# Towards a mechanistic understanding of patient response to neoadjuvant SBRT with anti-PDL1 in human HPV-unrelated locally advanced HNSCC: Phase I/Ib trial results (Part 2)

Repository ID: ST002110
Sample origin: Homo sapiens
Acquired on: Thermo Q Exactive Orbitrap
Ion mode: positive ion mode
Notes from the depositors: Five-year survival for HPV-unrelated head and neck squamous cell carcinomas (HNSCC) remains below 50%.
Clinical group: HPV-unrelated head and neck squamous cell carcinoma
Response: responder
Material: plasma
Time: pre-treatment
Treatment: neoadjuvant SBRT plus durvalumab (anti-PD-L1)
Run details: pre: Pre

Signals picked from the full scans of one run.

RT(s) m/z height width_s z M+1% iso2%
46 139.018 1.9e5 7 - - -
46 99.531 1.5e5 10 - - -
46 122.547 1.5e5 5 - - -
46 131.533 1.4e5 1 - - -
46 213.982 6.9e4 6 - - -
46 181.049 3.6e4 3 - - -
46 860.720 3.6e4 3 - - -
46 227.200 2.9e4 2 - - -
47 216.981 2.6e5 8 - - -
47 172.956 2.4e5 8 - - -
47 281.922 1.1e5 7 - - -
47 313.034 9.4e4 5 - - -
47 306.912 5.3e4 2 - - -
47 277.971 5.1e4 7 - - -
47 701.844 5.0e4 7 - - -
47 307.910 4.2e4 4 - - -
47 324.945 3.5e4 6 - - -
47 644.038 6.3e4 4 - - -
47 548.982 5.7e4 3 - - -
47 175.954 2.9e5 10 - - -
47 763.827 2.4e5 2 - - -
47 423.007 2.2e5 7 1 20 -
47 322.948 1.1e5 9 - - -
47 835.059 7.5e4 3 - - -
47 255.231 6.0e4 61 - - -
47 232.953 4.9e4 2 - - -
47 497.927 3.9e4 4 - - -
47 207.050 3.8e4 3 - - -
47 895.689 3.6e4 4 - - -
47 293.044 3.5e4 4 - - -
47 128.118 3.2e4 3 - - -
48 133.032 1.9e5 2 - - -
48 621.052 1.4e5 3 - - -
48 99.092 1.2e5 6 - - -
48 177.951 1.1e5 9 - - -
48 295.024 7.3e4 8 - - -
48 652.988 6.3e4 6 - - -
48 623.026 6.1e4 4 - - -
48 297.056 4.9e4 4 - - -
48 140.991 4.5e4 5 - - -
